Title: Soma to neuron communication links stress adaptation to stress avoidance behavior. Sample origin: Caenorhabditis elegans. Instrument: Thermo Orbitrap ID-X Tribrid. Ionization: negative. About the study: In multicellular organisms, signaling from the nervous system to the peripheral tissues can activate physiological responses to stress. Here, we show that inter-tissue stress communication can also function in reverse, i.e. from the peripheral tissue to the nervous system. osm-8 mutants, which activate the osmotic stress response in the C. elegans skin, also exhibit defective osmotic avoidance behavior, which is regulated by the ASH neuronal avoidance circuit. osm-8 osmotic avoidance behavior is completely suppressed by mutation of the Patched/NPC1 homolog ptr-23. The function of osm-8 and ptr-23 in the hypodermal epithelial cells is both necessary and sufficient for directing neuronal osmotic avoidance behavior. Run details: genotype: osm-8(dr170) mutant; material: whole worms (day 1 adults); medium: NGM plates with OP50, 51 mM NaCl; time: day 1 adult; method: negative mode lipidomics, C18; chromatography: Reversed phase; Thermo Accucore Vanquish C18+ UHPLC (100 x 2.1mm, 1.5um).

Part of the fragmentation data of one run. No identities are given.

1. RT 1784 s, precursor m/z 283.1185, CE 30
m/z (Th):
201.0257
Relative:
100

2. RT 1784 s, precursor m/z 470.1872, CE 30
m/z (Th):
61.9884; 100.3506; 140.8821; 118.9473; 340.4748; 156.5303
Relative:
100; 27; 27; 26; 23; 23

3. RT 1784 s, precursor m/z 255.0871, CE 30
m/z (Th):
80.9976
Relative:
100

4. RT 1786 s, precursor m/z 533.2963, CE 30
m/z (Th):
61.9883; 59.0140; 100.9330; 504.9602; 511.7899; 105.8932; 265.8721; 515.0876
Relative:
100; 98; 83; 61; 57; 57; 51; 50

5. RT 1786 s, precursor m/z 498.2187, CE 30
m/z (Th):
61.9883; 114.8837; 110.8597; 173.0650
Relative:
100; 35; 33; 32

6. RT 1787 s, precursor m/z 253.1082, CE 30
m/z (Th):
209.1557; 129.6082; 171.4854; 124.4998; 161.1954; 79.2880; 77.2427; 69.6535
Relative:
100; 36; 33; 33; 33; 32; 32; 31

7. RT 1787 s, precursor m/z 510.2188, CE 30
m/z (Th):
61.9883; 246.1626; 124.9378; 445.8748
Relative:
100; 26; 25; 25

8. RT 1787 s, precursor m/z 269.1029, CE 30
m/z (Th):
126.9638
Relative:
100

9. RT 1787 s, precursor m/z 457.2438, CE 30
m/z (Th):
59.0139; 217.0031; 246.9294; 294.8584; 128.8307
Relative:
100; 89; 78; 74; 71

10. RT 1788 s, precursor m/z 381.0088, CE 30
m/z (Th):
217.0025; 61.9881; 59.0136; 354.2280; 115.1252; 50.9476; 313.7290
Relative:
100; 26; 20; 18; 18; 17; 16

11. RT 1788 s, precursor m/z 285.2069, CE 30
m/z (Th):
59.0138; 285.2091; 202.9877; 74.9423; 207.7532
Relative:
100; 68; 49; 38; 38

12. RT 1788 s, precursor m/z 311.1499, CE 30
m/z (Th):
61.7471; 72.3064; 157.3167; 190.4729; 176.4338; 86.4136; 152.2608
Relative:
100; 96; 94; 94; 93; 88; 85

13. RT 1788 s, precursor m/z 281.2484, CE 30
m/z (Th):
281.2485; 281.1828; 281.3300; 281.1407; 281.3115
Relative:
100; 1; 1; 1; 1

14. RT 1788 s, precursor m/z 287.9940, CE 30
m/z (Th):
59.0138; 227.9735; 98.4655; 99.7811; 169.5420; 157.3367
Relative:
100; 13; 9; 8; 8; 8

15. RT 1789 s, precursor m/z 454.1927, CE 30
m/z (Th):
61.9883; 135.6954; 94.3794; 89.1514; 355.9121; 133.6802
Relative:
100; 41; 41; 35; 35; 34

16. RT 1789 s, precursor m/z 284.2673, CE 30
m/z (Th):
284.2675; 59.0138; 70.7239
Relative:
100; 11; 10

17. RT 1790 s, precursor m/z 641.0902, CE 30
m/z (Th):
94.9973; 173.0250; 100.9333; 89.9648; 158.9760; 537.4710; 553.8467
Relative:
100; 76; 71; 59; 57; 53; 47

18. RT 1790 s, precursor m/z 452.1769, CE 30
m/z (Th):
61.9882; 398.8347; 277.0302; 326.8125
Relative:
100; 20; 20; 20

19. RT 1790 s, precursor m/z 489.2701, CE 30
m/z (Th):
59.0139; 52.9106; 61.9884; 196.8107
Relative:
100; 52; 49; 46

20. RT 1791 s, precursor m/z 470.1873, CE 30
m/z (Th):
61.9882; 79.8763; 62.6591
Relative:
100; 24; 20

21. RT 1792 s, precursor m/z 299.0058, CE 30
m/z (Th):
217.0027; 59.0139; 87.0091; 77.9871
Relative:
100; 22; 13; 7

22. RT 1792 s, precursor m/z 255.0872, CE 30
m/z (Th):
173.0457
Relative:
100

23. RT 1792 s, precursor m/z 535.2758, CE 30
m/z (Th):
59.0137; 77.1143; 75.2264; 211.4750; 69.6416; 295.6480; 82.9580
Relative:
100; 80; 78; 76; 69; 66; 64

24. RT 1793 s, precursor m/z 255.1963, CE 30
m/z (Th):
255.1966; 61.9533
Relative:
100; 8

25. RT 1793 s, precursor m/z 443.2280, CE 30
m/z (Th):
59.0138; 61.9885; 343.5952; 264.4918; 292.6480; 288.3323; 61.7472; 88.8096
Relative:
100; 93; 76; 75; 70; 68; 64; 64

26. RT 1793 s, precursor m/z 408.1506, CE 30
m/z (Th):
61.9883; 62.6306; 252.4214; 190.0932; 89.3081; 54.9602; 62.6076; 68.1700
Relative:
100; 32; 31; 29; 27; 27; 27; 26

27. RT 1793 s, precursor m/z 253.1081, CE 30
m/z (Th):
209.1555; 82.0039; 171.1000; 145.9138
Relative:
100; 37; 36; 32

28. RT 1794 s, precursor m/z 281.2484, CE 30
m/z (Th):
281.2484; 281.1828; 281.1405; 281.3120; 281.3297
Relative:
100; 1; 1; 1; 1

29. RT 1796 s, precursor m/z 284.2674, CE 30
m/z (Th):
284.2670; 122.9429; 112.0900; 128.8971
Relative:
100; 11; 11; 10

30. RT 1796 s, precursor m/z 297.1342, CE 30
m/z (Th):
121.0297
Relative:
100

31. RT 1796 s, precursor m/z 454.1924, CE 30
m/z (Th):
61.9884; 137.3667; 208.9275; 51.4846; 69.3279; 142.6378
Relative:
100; 23; 22; 22; 20; 20

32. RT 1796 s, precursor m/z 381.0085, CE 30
m/z (Th):
217.0024; 201.5954; 172.0388; 61.9883; 112.5306; 72.5665
Relative:
100; 16; 15; 15; 14; 13

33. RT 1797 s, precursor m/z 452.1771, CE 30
m/z (Th):
61.9882; 84.4297; 176.6345; 64.4966; 91.3139
Relative:
100; 25; 19; 19; 18

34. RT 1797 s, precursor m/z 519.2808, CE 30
m/z (Th):
61.9883; 59.0138; 82.0132; 385.8221
Relative:
100; 86; 67; 55

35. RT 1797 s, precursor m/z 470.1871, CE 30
m/z (Th):
61.9885; 76.5214; 174.3170; 179.3106; 96.1808; 158.5409
Relative:
100; 26; 25; 24; 24; 23

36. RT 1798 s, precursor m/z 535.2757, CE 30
m/z (Th):
59.0137; 515.2436; 61.9883; 450.0249
Relative:
100; 80; 77; 76

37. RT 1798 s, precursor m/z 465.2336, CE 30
m/z (Th):
61.9885; 75.3206; 73.8462; 99.4325
Relative:
100; 77; 71; 70

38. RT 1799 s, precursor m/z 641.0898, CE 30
m/z (Th):
94.9970; 158.9757; 447.7071; 148.1398; 80.9777
Relative:
100; 77; 58; 50; 49

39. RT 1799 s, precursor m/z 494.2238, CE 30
m/z (Th):
61.9882; 176.6887; 110.2983; 75.7529; 212.7419
Relative:
100; 17; 16; 15; 15

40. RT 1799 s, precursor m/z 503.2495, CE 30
m/z (Th):
59.0139; 85.0299; 247.0723; 123.9529
Relative:
100; 48; 43; 38

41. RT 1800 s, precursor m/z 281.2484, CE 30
m/z (Th):
281.2485; 281.1825; 281.1408; 281.3301; 281.3117
Relative:
100; 1; 1; 1; 1

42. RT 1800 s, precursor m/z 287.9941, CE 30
m/z (Th):
59.0138; 227.9745; 56.3902; 125.5159; 59.6721; 60.7397; 71.3177
Relative:
100; 14; 10; 9; 9; 9; 8
